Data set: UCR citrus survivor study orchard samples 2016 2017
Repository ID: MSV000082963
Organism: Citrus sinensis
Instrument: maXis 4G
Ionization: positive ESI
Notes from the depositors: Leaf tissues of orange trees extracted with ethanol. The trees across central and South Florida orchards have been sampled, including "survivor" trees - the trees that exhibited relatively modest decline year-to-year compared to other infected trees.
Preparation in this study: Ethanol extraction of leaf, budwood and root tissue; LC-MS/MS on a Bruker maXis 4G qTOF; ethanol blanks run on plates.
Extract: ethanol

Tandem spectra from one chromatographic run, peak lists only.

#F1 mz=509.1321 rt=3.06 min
(147.0434,10);
(175.0388,22);
(191.0809,12);
(207.0666,14);
(307.1355,20);
(377.0565,9);
(451.1776,11);
(494.1782,100);
(495.1806,16);
(509.1329,74)

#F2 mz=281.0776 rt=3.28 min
(105.0426,21);
(159.1164,21);
(170.0999,33);
(174.0898,23);
(201.0583,23);
(201.1232,34);
(209.1277,23);
(266.1516,34);
(272.1381,27);
(281.0746,100)

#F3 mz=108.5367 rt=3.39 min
(87.0012,64);
(95.0345,35);
(96.0117,100);
(99.9504,23)

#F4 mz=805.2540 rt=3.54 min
(153.0188,21);
(153.0533,23);
(179.0331,13);
(195.0628,18);
(261.0433,14);
(495.1310,20);
(496.1281,12);
(497.1424,100);
(498.1500,12);
(657.1833,14)

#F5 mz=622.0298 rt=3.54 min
(137.0572,11);
(211.1426,9);
(307.0851,10);
(314.1654,9);
(337.1003,17);
(355.1198,10);
(375.1096,12);
(483.6776,9);
(619.2672,9);
(622.0283,100)

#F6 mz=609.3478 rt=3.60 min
(151.1158,19);
(181.1225,23);
(271.2453,19);
(289.2525,42);
(305.2464,22);
(307.2635,100);
(323.2531,30);
(325.2723,69);
(343.2829,33);
(555.3179,20)

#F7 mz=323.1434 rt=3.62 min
(158.9979,29);
(177.0085,24);
(244.9965,20);
(281.0817,58);
(285.1639,20);
(299.0754,23);
(300.1383,48);
(314.1397,54);
(315.1451,100);
(323.1408,60)

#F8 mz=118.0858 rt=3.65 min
(85.9471,6);
(118.0865,100)

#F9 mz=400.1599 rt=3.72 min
(134.0602,100);
(149.0476,11);
(252.0228,10);
(272.8069,9);
(276.8598,10);
(293.8835,10);
(296.1078,39);
(304.0591,11);
(361.0306,11);
(400.1588,25)

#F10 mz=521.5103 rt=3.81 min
(205.0508,12);
(250.1047,18);
(255.1341,14);
(274.0725,100);
(387.1521,13);
(455.2059,12);
(498.4862,19);
(498.7184,12);
(507.4988,35);
(508.0107,23)

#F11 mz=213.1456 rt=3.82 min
(125.9829,5);
(133.9748,5);
(142.9833,16);
(143.9965,18);
(162.0076,7);
(170.0425,5);
(172.9702,5);
(189.0781,5);
(191.9798,4);
(213.1451,100)

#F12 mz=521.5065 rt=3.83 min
(165.0872,16);
(271.9588,24);
(274.0690,100);
(280.9402,16);
(378.6635,15);
(405.2013,16);
(498.4885,34);
(498.9894,16);
(507.4942,62);
(510.0150,20)

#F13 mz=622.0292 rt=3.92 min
(286.9310,12);
(365.1414,12);
(383.6650,21);
(420.0123,9);
(451.6696,9);
(455.9914,11);
(540.0045,11);
(619.6836,9);
(620.2198,10);
(622.0269,100)

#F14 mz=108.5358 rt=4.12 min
(87.0036,41);
(95.9990,10);
(96.0077,13);
(98.5126,100)

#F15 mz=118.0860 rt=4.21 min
(94.9397,5);
(97.0279,8);
(103.9909,11);
(118.0842,100)

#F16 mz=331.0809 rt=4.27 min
(88.0759,9);
(149.0575,27);
(168.0044,13);
(242.9178,11);
(248.9787,10);
(301.0377,21);
(308.9191,10);
(316.0598,37);
(319.0949,9);
(331.0844,100)

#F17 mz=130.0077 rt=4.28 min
(78.9978,51);
(86.9583,21);
(88.9526,23);
(97.0099,31);
(102.0106,30);
(106.9953,22);
(116.0027,47);
(130.0092,100)

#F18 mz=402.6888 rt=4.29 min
(130.0642,16);
(231.0893,8);
(234.9826,8);
(260.0407,7);
(269.9210,7);
(285.0714,8);
(338.1732,7);
(351.8101,9);
(366.0549,8);
(402.6898,100)

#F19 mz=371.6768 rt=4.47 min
(276.9619,7);
(299.1407,8);
(313.1694,5);
(327.1611,5);
(336.1663,7);
(340.6618,9);
(349.6686,12);
(350.1630,5);
(362.6734,6);
(371.6762,100)

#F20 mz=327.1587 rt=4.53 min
(231.8801,15);
(241.0509,16);
(243.0767,16);
(252.9107,14);
(254.0795,14);
(270.1092,19);
(271.0898,24);
(281.0750,21);
(297.1139,19);
(327.1541,100)

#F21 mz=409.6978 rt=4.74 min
(130.0662,13);
(283.1487,5);
(345.1675,6);
(355.9583,5);
(359.4415,5);
(368.8825,5);
(374.6823,4);
(388.8835,6);
(395.6897,7);
(409.6975,100)

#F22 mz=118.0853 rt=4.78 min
(96.9807,16);
(118.0840,100)

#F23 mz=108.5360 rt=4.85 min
(87.0055,100);
(96.0100,63);
(97.0110,31);
(104.8515,24)

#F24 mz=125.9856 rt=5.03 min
(84.9597,100);
(102.9686,12);
(116.0268,7);
(116.9675,9);
(120.9818,10);
(125.9857,15)

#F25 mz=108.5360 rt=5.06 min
(87.0023,100);
(88.9523,92);
(90.0990,92);
(105.0157,69)

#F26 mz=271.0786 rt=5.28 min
(204.0184,53);
(206.0235,40);
(211.0222,43);
(227.0356,85);
(233.0421,100);
(241.0492,60);
(251.0396,88);
(256.2644,47);
(257.0716,70);
(260.0746,62)

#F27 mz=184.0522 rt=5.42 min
(133.9765,44);
(140.0290,14);
(155.9788,14);
(156.9626,17);
(160.9954,15);
(161.0364,21);
(170.0423,90);
(179.0459,100);
(180.0494,16);
(182.0539,50)

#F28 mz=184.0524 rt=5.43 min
(114.9714,10);
(136.0251,11);
(159.9668,27);
(160.9736,11);
(165.0694,10);
(170.0415,56);
(171.0453,10);
(173.0437,12);
(179.0486,100);
(182.0492,14)

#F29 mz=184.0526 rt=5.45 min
(149.9774,37);
(152.0319,100);
(157.0651,39);
(159.9678,82);
(160.0148,42);
(161.0389,93);
(177.9661,40);
(179.0085,39);
(179.0468,68);
(182.0529,64)

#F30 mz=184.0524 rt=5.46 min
(131.9765,13);
(141.9565,21);
(142.0509,13);
(152.0295,29);
(159.9634,22);
(161.0340,77);
(162.0338,16);
(170.0409,100);
(179.0450,64);
(182.0477,45)

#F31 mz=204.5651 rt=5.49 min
(139.0218,15);
(142.0071,13);
(161.0333,25);
(169.0184,16);
(172.0277,54);
(182.0329,14);
(182.9694,17);
(191.0515,22);
(192.0384,100);
(202.0614,21)

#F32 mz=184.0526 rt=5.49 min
(129.0674,7);
(152.0306,13);
(159.9711,10);
(161.0359,63);
(170.0411,100);
(173.0415,15);
(174.9748,6);
(179.0477,52);
(182.0507,21);
(184.0544,10)

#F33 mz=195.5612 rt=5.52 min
(128.0652,7);
(134.0217,15);
(152.0324,16);
(161.0378,73);
(170.0409,100);
(171.0439,8);
(179.0468,46);
(182.0490,13);
(184.0532,15);
(193.0573,57)

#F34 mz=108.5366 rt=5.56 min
(78.0001,13);
(90.9493,10);
(97.5128,10);
(98.2537,7);
(98.4824,9);
(98.5119,100);
(99.4225,9)

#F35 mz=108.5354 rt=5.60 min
(87.0038,100);
(95.0577,7);
(96.0102,95);
(100.1186,10)

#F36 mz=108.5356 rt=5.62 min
(87.0035,100);
(96.0064,74);
(98.0132,34)

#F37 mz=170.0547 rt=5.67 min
(102.9699,10);
(130.0038,19);
(131.0042,6);
(148.0180,100);
(164.0375,10);
(165.9998,5)

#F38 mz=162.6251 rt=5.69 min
(85.0668,76);
(117.0555,58);
(119.0602,76);
(122.0467,100);
(134.0795,100);
(141.0865,55);
(148.1072,67);
(150.1255,52);
(151.0606,76)

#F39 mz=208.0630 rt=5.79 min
(84.9660,58);
(143.9986,92);
(162.0125,40);
(184.9616,28);
(185.0260,44);
(185.0477,40);
(192.9535,27);
(194.0554,100);
(199.0556,38);
(208.0608,89)

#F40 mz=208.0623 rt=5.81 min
(84.9586,27);
(143.9951,15);
(162.0064,12);
(183.0820,15);
(185.0453,89);
(188.0439,10);
(194.0530,100);
(199.0700,11);
(200.0446,13);
(208.0640,39)

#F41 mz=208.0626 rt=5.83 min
(115.9999,24);
(125.9845,34);
(132.0010,29);
(174.0579,26);
(176.0478,29);
(185.0474,87);
(188.0644,25);
(190.9563,24);
(194.0527,100);
(208.0595,53)

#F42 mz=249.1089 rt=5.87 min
(105.9711,14);
(167.9848,10);
(180.9291,8);
(183.0011,11);
(207.9789,9);
(225.9958,11);
(234.9474,11);
(238.2675,8);
(242.9153,14);
(249.1075,100)

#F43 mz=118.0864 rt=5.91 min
(117.9618,5);
(118.0598,13);
(118.0857,100);
(118.1231,17)

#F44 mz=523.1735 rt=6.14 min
(259.0982,11);
(262.1036,9);
(265.0834,100);
(266.0880,18);
(281.0758,24);
(299.0997,10);
(370.3687,8);
(484.8316,7);
(498.5068,10);
(507.5003,12)

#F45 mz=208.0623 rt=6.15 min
(84.9597,22);
(128.0625,18);
(162.0074,20);
(167.0346,42);
(176.0393,100);
(183.9464,21);
(185.0474,99);
(194.0511,85);
(206.0574,16);
(208.0622,61)

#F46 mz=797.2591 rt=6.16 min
(281.0781,100);
(282.0800,17);
(299.0885,37);
(300.0893,10);
(322.1044,6);
(539.1707,37);
(540.1729,13)

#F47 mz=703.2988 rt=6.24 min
(484.1628,9);
(498.1866,11);
(499.1855,9);
(657.2673,13);
(658.2629,10);
(659.2719,10);
(699.3574,21);
(700.3628,59);
(701.3620,21);
(703.2997,100)

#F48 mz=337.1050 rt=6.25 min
(123.0445,8);
(253.9164,10);
(271.9224,8);
(296.3428,8);
(312.8999,8);
(321.9108,9);
(330.9354,14);
(335.2253,10);
(335.2501,12);
(337.1051,100)

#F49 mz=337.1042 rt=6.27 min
(81.0743,8);
(235.8626,8);
(258.0456,7);
(288.8819,10);
(308.9076,13);
(312.7742,9);
(312.9249,10);
(321.0386,7);
(335.2556,18);
(337.1015,100)

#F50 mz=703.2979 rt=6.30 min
(497.1903,8);
(629.2214,5);
(657.2697,7);
(658.2614,12);
(685.2961,5);
(686.3065,5);
(699.3534,8);
(700.3522,15);
(701.3613,9);
(703.3006,100)

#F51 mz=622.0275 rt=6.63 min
(256.8041,16);
(331.9485,19);
(361.4164,14);
(371.8040,15);
(469.2997,13);
(528.3992,13);
(535.7963,13);
(540.0007,19);
(568.9609,16);
(622.0281,100)

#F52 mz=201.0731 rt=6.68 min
(173.0994,11);
(176.9667,23);
(176.9836,19);
(177.0418,12);
(178.0556,100);
(186.0856,12);
(187.0625,21);
(190.0632,14);
(197.0998,13);
(198.0561,14)

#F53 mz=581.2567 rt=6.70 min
(208.1527,3);
(209.0779,5);
(227.1288,3);
(337.0997,11);
(355.1415,7);
(395.1699,6);
(468.3956,3);
(488.7940,4);
(563.2848,3);
(581.2582,100)

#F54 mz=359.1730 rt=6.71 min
(79.0573,13);
(105.0320,13);
(149.0191,12);
(156.0340,22);
(213.1518,11);
(228.0572,11);
(278.1467,12);
(329.8849,16);
(342.2398,11);
(359.1754,100)

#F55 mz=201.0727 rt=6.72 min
(111.1146,37);
(157.0906,31);
(159.0081,51);
(176.9707,80);
(176.9853,100);
(177.0847,34);
(178.0578,35);
(178.9676,32);
(189.9564,42);
(194.9958,31)

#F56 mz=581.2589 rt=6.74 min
(169.0493,8);
(298.8390,10);
(345.8193,8);
(350.8838,9);
(441.8592,8);
(468.8660,8);
(486.4018,9);
(511.8155,12);
(579.3203,10);
(581.2540,100)

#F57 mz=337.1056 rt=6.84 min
(162.0634,15);
(221.0787,14);
(280.8908,14);
(281.3208,17);
(294.9150,18);
(296.8473,15);
(306.9239,16);
(335.1284,39);
(335.2837,15);
(337.1073,100)

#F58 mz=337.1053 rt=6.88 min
(179.1065,7);
(187.0204,7);
(221.9538,10);
(246.0973,6);
(250.8620,7);
(267.9195,8);
(294.8222,10);
(308.9045,7);
(335.2662,9);
(337.1049,100)

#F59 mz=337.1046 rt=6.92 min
(191.1774,6);
(211.1004,4);
(269.9167,8);
(294.9225,6);
(299.8860,5);
(306.1709,8);
(308.8901,4);
(334.9714,5);
(335.2574,5);
(337.1041,100)

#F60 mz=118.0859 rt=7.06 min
(117.9552,13);
(117.9791,5);
(118.0866,100);
(118.1208,5)
